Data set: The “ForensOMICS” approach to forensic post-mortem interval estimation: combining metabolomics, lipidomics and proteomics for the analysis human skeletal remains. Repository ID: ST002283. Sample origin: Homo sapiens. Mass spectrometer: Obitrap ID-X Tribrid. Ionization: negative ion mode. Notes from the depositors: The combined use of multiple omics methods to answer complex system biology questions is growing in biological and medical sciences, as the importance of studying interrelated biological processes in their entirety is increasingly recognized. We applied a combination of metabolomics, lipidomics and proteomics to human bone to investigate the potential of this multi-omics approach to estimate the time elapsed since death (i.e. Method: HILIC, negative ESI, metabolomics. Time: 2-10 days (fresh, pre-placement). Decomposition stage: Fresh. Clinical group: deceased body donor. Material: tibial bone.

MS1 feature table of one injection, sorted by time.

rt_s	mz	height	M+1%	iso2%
419	751.550	9.3e4	51	-
419	1033.527	6.1e4	45	-
419	783.574	3.1e4	79	-
419	813.544	5.0e4	59	-
419	959.522	4.8e4	55	-
419	892.538	3.8e4	-	-
420	849.642	6.0e4	54	-
420	781.615	5.1e4	46	-
420	905.658	4.6e4	45	-
420	798.424	3.6e4	-	-
420	1027.509	3.3e4	81	-
420	631.345	3.2e4	-	-
420	708.548	3.1e4	-	-
420	648.368	1.2e5	-	-
420	832.564	3.8e4	-	-
420	877.550	3.6e4	-	-
421	789.586	4.4e4	-	-
423	775.594	1.2e5	43	-
423	439.282	6.9e4	33	43
423	845.414	3.7e4	-	-
423	854.584	3.6e4	-	-
423	779.601	1.2e5	51	-
423	808.633	1.1e5	30	-
424	772.374	1.3e5	74	33
424	667.513	8.4e4	47	-
424	681.530	3.3e4	-	-
424	730.327	6.6e4	-	-
424	683.311	4.9e4	-	-
424	878.552	3.7e4	-	-
424	698.410	3.0e4	-	-
425	491.399	4.0e4	-	-
425	637.321	3.6e4	-	-
425	536.279	3.4e4	-	-
425	755.543	3.3e4	-	-
425	422.111	3.2e4	-	-
425	528.290	2.9e4	-	-
426	863.657	1.3e5	-	-
426	573.482	1.1e5	47	-
426	545.313	1.0e5	-	-
426	623.498	8.6e4	54	-
426	837.640	8.0e4	48	-
426	708.524	7.7e4	-	-
426	438.287	6.5e4	-	-
426	411.268	5.7e4	38	-
426	559.305	4.7e4	-	-
426	397.087	4.6e4	-	-
426	840.564	4.6e4	-	-
426	460.308	4.2e4	-	-
426	586.324	4.1e4	-	-
426	866.592	3.7e4	-	-
426	875.616	3.5e4	-	-
426	847.627	3.4e4	-	-
426	777.587	3.3e4	-	-
426	959.717	3.2e4	-	-
426	1009.694	3.1e4	101	-
426	858.573	3.0e4	-	-
426	612.298	2.9e4	-	-
427	967.686	9.1e4	75	-
427	1011.707	7.7e4	90	55
427	682.507	6.5e4	-	-
427	1096.695	6.2e4	70	-
427	759.521	4.7e4	-	-
427	948.680	4.6e4	-	-
427	1019.695	4.1e4	72	-
427	571.334	4.0e4	-	-
427	471.280	3.8e4	-	-
427	829.616	3.7e4	-	-
427	790.403	3.5e4	-	-
427	594.853	3.4e4	-	-
427	843.590	3.1e4	-	-
427	835.623	1.4e5	52	-
427	417.284	1.1e5	-	-
427	955.689	8.1e4	-	-
427	508.874	7.8e4	-	-
427	996.697	7.2e4	-	-
427	873.604	6.4e4	56	-
427	893.668	5.5e4	69	-
427	569.496	4.4e4	-	-
427	919.706	4.4e4	-	-
427	943.681	4.0e4	-	-
427	883.644	3.7e4	-	-
427	1001.678	3.2e4	-	-
427	695.500	3.1e4	-	-
427	868.613	3.1e4	-	-
428	976.708	1.4e5	-	-
428	949.691	1.2e5	67	-
428	440.887	1.2e5	-	-
428	965.720	1.2e5	-	-
428	1023.726	1.2e5	73	-
428	997.705	1.1e5	-	-
428	925.650	1.1e5	-	-
428	1025.738	9.1e4	62	-
428	959.673	8.0e4	60	-
428	705.528	7.5e4	54	-
428	1031.732	7.3e4	50	-
428	1000.724	7.2e4	-	-
428	864.661	6.7e4	-	-
428	1056.750	6.1e4	80	-
428	931.684	5.9e4	60	-
428	390.890	5.8e4	-	-
428	384.873	5.5e4	-	-
428	656.883	5.5e4	-	-
428	1055.745	5.1e4	-	-
428	825.605	5.0e4	61	-
428	761.516	4.8e4	-	-
428	379.351	4.6e4	-	-
428	375.208	4.5e4	-	-
428	396.889	4.4e4	-	-
428	859.583	4.2e4	-	-
428	1015.738	4.1e4	-	-
428	852.624	4.1e4	76	-
428	1002.730	4.0e4	-	-
428	807.426	3.9e4	-	-
428	928.657	3.8e4	-	-
428	489.342	3.8e4	-	-
428	472.238	3.5e4	-	-
428	842.597	3.4e4	-	-
428	867.651	3.4e4	-	-
428	1045.707	3.2e4	88	-
428	887.659	3.2e4	-	-
428	406.305	3.1e4	-	-
428	716.528	3.1e4	-	-
428	850.605	3.1e4	-	-
428	708.824	3.0e4	-	-
428	447.907	2.9e4	-	-
428	699.539	1.3e5	43	-
428	978.686	1.1e5	-	-
428	1021.711	9.9e4	74	-
428	909.661	9.8e4	64	-
428	977.683	9.2e4	-	-
428	746.572	9.1e4	-	-
428	993.754	8.2e4	60	-
428	887.619	7.7e4	-	-
428	622.469	6.3e4	-	-
428	689.510	5.6e4	-	-
428	933.698	5.5e4	45	-
428	718.853	4.6e4	-	-
428	572.850	4.5e4	-	-
428	904.613	4.4e4	72	-
428	745.559	4.4e4	-	-
428	375.255	4.3e4	-	-
428	526.865	4.2e4	-	-
428	1030.728	4.2e4	-	-
428	409.243	4.1e4	-	-
428	718.363	3.9e4	-	-
428	1043.694	3.9e4	64	-
428	908.647	3.7e4	-	-
428	901.634	3.7e4	-	-
428	531.236	3.5e4	-	-
428	1028.698	3.5e4	-	-
428	420.905	3.3e4	-	-
428	656.823	3.3e4	-	-
428	422.299	3.1e4	-	-
428	912.603	3.0e4	-	-
428	468.894	2.9e4	-	-
429	520.908	1.5e5	-	-
429	576.861	7.9e4	-	-
429	650.865	7.8e4	-	-
429	878.597	5.1e4	45	-
429	899.622	3.9e4	-	-
429	736.547	3.7e4	71	-
429	474.156	3.7e4	-	-
429	572.341	3.4e4	-	-
429	951.666	1.4e5	-	-
429	405.302	1.4e5	-	-
429	681.505	1.4e5	-	-
429	999.721	1.3e5	-	-
429	1039.759	1.3e5	78	-
429	626.534	1.3e5	39	-
429	1065.777	1.2e5	87	51
429	588.895	1.1e5	-	-
429	1004.702	8.8e4	-	-
429	477.268	8.5e4	-	-
429	445.219	8.5e4	-	-
429	998.709	8.4e4	-	-
429	1001.727	7.9e4	-	-
429	683.504	7.0e4	41	-
429	926.653	6.8e4	90	-
429	534.282	6.7e4	-	-
429	442.892	6.6e4	-	-
429	966.725	6.6e4	-	-
429	643.524	6.6e4	-	-
429	851.621	6.2e4	-	-
429	803.599	5.8e4	-	-
429	458.877	5.8e4	-	-
429	722.512	5.8e4	62	-
429	849.604	5.7e4	-	-
429	947.677	5.3e4	-	-
429	511.324	5.2e4	-	-
429	730.545	5.2e4	-	-
429	520.848	5.0e4	-	-
429	956.695	5.0e4	-	-
429	709.526	4.9e4	-	-
429	797.590	4.8e4	-	-
429	941.705	4.7e4	-	-
429	812.578	4.6e4	-	-
429	1013.724	4.4e4	-	-
429	477.156	4.3e4	-	-
429	841.563	4.2e4	-	-
429	359.260	4.0e4	-	-
